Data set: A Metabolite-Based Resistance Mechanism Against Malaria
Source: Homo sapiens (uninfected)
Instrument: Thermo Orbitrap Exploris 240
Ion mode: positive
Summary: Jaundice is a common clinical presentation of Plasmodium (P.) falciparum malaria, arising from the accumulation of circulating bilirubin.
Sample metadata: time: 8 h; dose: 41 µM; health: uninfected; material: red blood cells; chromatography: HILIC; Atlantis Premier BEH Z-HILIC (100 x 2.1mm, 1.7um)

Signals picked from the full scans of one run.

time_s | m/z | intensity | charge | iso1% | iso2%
584 | 522.2617 | 1.7e5 | - | - | -
584 | 866.3200 | 1.6e5 | - | - | -
585 | 239.1248 | 5.5e5 | - | - | -
585 | 258.1094 | 4.2e5 | - | - | -
585 | 618.7361 | 4.0e5 | - | - | -
585 | 81.9209 | 3.1e5 | - | - | -
585 | 756.2595 | 2.5e5 | - | - | -
585 | 518.1596 | 1.9e5 | - | - | -
585 | 144.0653 | 1.3e5 | - | - | -
585 | 759.2662 | 3.5e5 | - | - | -
585 | 185.9830 | 2.8e5 | - | - | -
585 | 261.1306 | 1.1e5 | - | - | -
585 | 292.0167 | 1.0e5 | - | - | -
585 | 360.0044 | 8.9e4 | - | - | -
586 | 521.1676 | 3.3e5 | - | - | -
586 | 132.0765 | 1.4e5 | - | - | -
587 | 299.0433 | 2.7e5 | - | - | -
587 | 130.1587 | 2.7e5 | - | - | -
587 | 217.1043 | 1.0e5 | - | - | -
587 | 162.0758 | 6.8e4 | - | - | -
587 | 468.3887 | 6.0e4 | - | - | -
588 | 230.0785 | 7.4e4 | - | - | -
588 | 406.1313 | 7.4e4 | - | - | -
588 | 198.1172 | 6.5e4 | - | - | -
589 | 76.0391 | 2.2e5 | - | - | -
589 | 368.2192 | 8.2e4 | 1 | 29 | -
591 | 182.1648 | 2.2e5 | - | - | -
591 | 97.0758 | 9.0e4 | - | - | -
592 | 113.1071 | 4.7e5 | - | - | -
592 | 132.1017 | 3.5e5 | - | - | -
592 | 130.1588 | 3.2e5 | - | - | -
592 | 102.1275 | 2.6e5 | - | - | -
592 | 129.1020 | 2.1e5 | 1 | 9 | -
592 | 300.2011 | 1.2e5 | - | - | -
592 | 112.0948 | 8.3e4 | - | - | -
592 | 198.1165 | 8.1e4 | - | - | -
592 | 69.0446 | 7.6e4 | - | - | -
593 | 118.0860 | 4.7e5 | - | - | -
593 | 115.1227 | 4.1e5 | 1 | 9 | -
593 | 76.0391 | 3.2e5 | - | - | -
593 | 417.2214 | 1.4e5 | - | - | -
593 | 257.1717 | 7.9e4 | - | - | -
594 | 146.1649 | 5.5e5 | 1 | 10 | -
594 | 194.1172 | 4.6e5 | - | - | -
594 | 154.1336 | 3.7e5 | - | - | -
594 | 203.2226 | 3.2e5 | - | - | -
594 | 116.1068 | 1.1e5 | - | - | -
594 | 185.1645 | 6.7e4 | - | - | -
595 | 256.1752 | 1.5e5 | - | - | -
596 | 395.2395 | 6.8e4 | - | - | -
597 | 245.9930 | 1.3e5 | - | - | -
597 | 210.1961 | 1.1e5 | - | - | -
597 | 472.2392 | 6.2e4 | - | - | -
598 | 359.0908 | 1.7e5 | 1 | 11 | -
598 | 162.1122 | 1.4e5 | - | - | -
598 | 385.1746 | 1.1e5 | - | - | -
598 | 527.1416 | 7.6e4 | - | - | -
598 | 75.0933 | 6.9e4 | - | - | -
598 | 698.1320 | 5.8e4 | 1 | 26 | -
598 | 207.0139 | 2.7e5 | - | - | -
598 | 101.0707 | 1.8e5 | - | - | -
598 | 337.1090 | 1.4e5 | 1 | 11 | -
598 | 152.0315 | 1.4e5 | - | - | -
598 | 371.0465 | 1.3e5 | - | - | -
598 | 375.0651 | 7.8e4 | - | - | -
598 | 95.0602 | 6.4e4 | - | - | -
599 | 263.0822 | 5.6e5 | 1 | 11 | 6
599 | 247.1083 | 3.1e5 | 1 | 11 | -
599 | 225.1264 | 3.0e5 | 1 | 9 | -
599 | 315.1271 | 1.9e5 | 1 | 13 | -
599 | 252.1438 | 1.9e5 | - | - | -
599 | 148.0733 | 1.8e5 | - | - | -
599 | 270.1921 | 1.1e5 | - | - | -
599 | 477.1609 | 1.0e5 | - | - | -
599 | 505.1597 | 8.0e4 | - | - | -
599 | 503.1733 | 7.5e4 | - | - | -
599 | 293.0839 | 6.8e4 | - | - | -
599 | 380.1899 | 6.3e4 | - | - | -
599 | 290.9652 | 6.2e4 | - | - | -
599 | 198.1312 | 6.0e4 | - | - | -
600 | 84.0442 | 5.4e5 | - | - | -
600 | 492.1253 | 2.3e5 | 1 | 14 | -
600 | 514.1072 | 2.1e5 | 1 | 22 | -
600 | 346.0564 | 1.6e5 | 1 | 13 | -
600 | 151.0475 | 1.4e5 | - | - | -
600 | 682.1579 | 1.2e5 | 1 | 33 | -
600 | 495.1336 | 1.0e5 | 1 | 32 | 30
600 | 331.0920 | 8.0e4 | - | - | -
600 | 167.0214 | 7.9e4 | - | - | -
600 | 372.0440 | 7.7e4 | - | - | -
600 | 233.0782 | 7.0e4 | - | - | -
600 | 153.0656 | 6.9e4 | - | - | -
600 | 499.1427 | 6.7e4 | - | - | -
600 | 350.0625 | 6.6e4 | - | - | -
600 | 530.0811 | 6.3e4 | - | - | -
601 | 132.1017 | 3.5e5 | - | - | -
601 | 199.1205 | 1.8e5 | - | - | -
601 | 349.0647 | 7.6e4 | - | - | -
603 | 129.1020 | 2.0e5 | - | - | -
603 | 86.0962 | 9.6e4 | - | - | -
605 | 890.8235 | 6.3e4 | - | - | -
606 | 184.1805 | 2.6e5 | - | - | -
606 | 114.0911 | 1.6e5 | - | - | -
609 | 113.1071 | 4.6e5 | - | - | -
610 | 115.1227 | 4.4e5 | - | - | -
610 | 88.0755 | 2.4e5 | - | - | -
610 | 184.1805 | 2.7e5 | - | - | -
610 | 191.1387 | 1.1e5 | - | - | -
611 | 194.1172 | 4.7e5 | - | - | -
611 | 130.1588 | 3.1e5 | - | - | -
611 | 192.9982 | 1.4e5 | - | - | -
612 | 106.0496 | 5.4e5 | 1 | 5 | -
612 | 177.0243 | 3.4e5 | 1 | 4 | -
612 | 72.0806 | 2.8e5 | - | - | -
612 | 87.0551 | 1.5e5 | - | - | -
612 | 331.0596 | 6.8e4 | - | - | -
613 | 284.1060 | 9.6e4 | - | - | -
613 | 199.1205 | 8.2e4 | - | - | -
613 | 318.0250 | 6.4e4 | - | - | -
614 | 296.0654 | 5.6e5 | 1 | 9 | 8
614 | 118.0860 | 4.9e5 | - | - | -
614 | 263.0822 | 3.5e5 | 1 | 8 | 7
614 | 110.0567 | 1.7e5 | - | - | -
614 | 247.1083 | 1.2e5 | - | - | -
616 | 102.1275 | 2.6e5 | - | - | -
616 | 117.1384 | 9.5e4 | - | - | -
617 | 118.0860 | 4.6e5 | - | - | -
618 | 156.1493 | 9.0e4 | - | - | -
619 | 143.1540 | 1.2e5 | - | - | -
622 | 118.0860 | 3.9e5 | - | - | -
622 | 144.1381 | 7.5e4 | - | - | -
622 | 157.1333 | 1.1e5 | - | - | -
626 | 115.1227 | 3.9e5 | - | - | -
627 | 195.1544 | 1.1e5 | - | - | -
631 | 194.1172 | 3.7e5 | - | - | -
636 | 255.1006 | 2.3e5 | 1 | 9 | -
637 | 230.1132 | 4.4e5 | 1 | 10 | -
637 | 323.1444 | 2.6e5 | 1 | 13 | -
638 | 184.9852 | 3.3e5 | - | - | -
638 | 344.0906 | 7.5e4 | - | - | -
640 | 115.1227 | 3.8e5 | - | - | -
642 | 195.0795 | 2.7e5 | 1 | 6 | -
643 | 494.8108 | 7.0e4 | - | - | -
645 | 274.0918 | 4.0e5 | 1 | 12 | -
645 | 115.1227 | 3.9e5 | - | - | -
645 | 375.2232 | 2.3e5 | 1 | 19 | -
645 | 314.0841 | 1.1e5 | 1 | 12 | -
645 | 292.1022 | 9.2e4 | - | - | -
646 | 118.0860 | 4.0e5 | - | - | -
646 | 194.1172 | 3.8e5 | - | - | -
646 | 841.1660 | 6.1e4 | - | - | -
648 | 890.7639 | 6.2e4 | - | - | -
649 | 159.0762 | 2.5e5 | - | - | -
649 | 198.0846 | 2.4e5 | 1 | 6 | -
651 | 112.0867 | 2.0e5 | - | - | -
653 | 348.0698 | 1.4e5 | 1 | 14 | -
656 | 194.1172 | 4.4e5 | - | - | -
656 | 115.1227 | 4.1e5 | - | - | -
656 | 841.4446 | 9.4e4 | - | - | -
656 | 203.1499 | 7.8e4 | - | - | -
656 | 118.1224 | 6.3e4 | - | - | -
657 | 797.1584 | 6.1e4 | - | - | -
658 | 146.1649 | 3.0e5 | 1 | 8 | -
658 | 312.1161 | 1.0e5 | - | - | -
659 | 130.0496 | 4.8e5 | 1 | 7 | -
659 | 192.0240 | 2.4e5 | 1 | 8 | -
659 | 84.0442 | 1.8e5 | - | - | -
659 | 102.0547 | 1.3e5 | - | - | -
659 | 263.0822 | 1.2e5 | - | - | -
659 | 207.9979 | 9.3e4 | - | - | -
659 | 333.0600 | 8.2e4 | - | - | -
659 | 154.1336 | 7.6e4 | - | - | -
659 | 132.0765 | 6.5e4 | - | - | -
659 | 227.0336 | 6.5e4 | - | - | -
659 | 361.0589 | 6.3e4 | - | - | -
659 | 351.0327 | 6.2e4 | - | - | -
659 | 388.3164 | 6.1e4 | - | - | -
659 | 351.1579 | 5.9e4 | - | - | -
660 | 118.0860 | 4.8e5 | 1 | 6 | -
660 | 374.3007 | 1.3e5 | - | - | -
660 | 252.1438 | 5.8e4 | - | - | -
661 | 113.1071 | 4.3e5 | - | - | -
665 | 216.0628 | 4.6e5 | 1 | 6 | -
665 | 238.0447 | 9.0e4 | - | - | -
666 | 142.9383 | 5.9e4 | - | - | -
671 | 890.8231 | 7.0e4 | - | - | -
672 | 891.0589 | 6.4e4 | - | - | -
675 | 369.0754 | 7.9e4 | - | - | -
677 | 240.1802 | 1.5e5 | - | - | -
679 | 346.0463 | 1.4e5 | 1 | 10 | -
679 | 352.0544 | 9.8e4 | - | - | -
679 | 409.1535 | 7.4e4 | - | - | -
680 | 330.0725 | 5.4e5 | 1 | 10 | 5
683 | 194.1172 | 3.7e5 | - | - | -
684 | 890.7640 | 7.2e4 | - | - | -
685 | 890.6454 | 1.1e5 | - | - | -
685 | 890.9999 | 5.8e4 | - | - | -
688 | 309.1288 | 1.2e5 | - | - | -
688 | 252.1075 | 6.9e4 | - | - | -
690 | 890.8233 | 9.1e4 | - | - | -
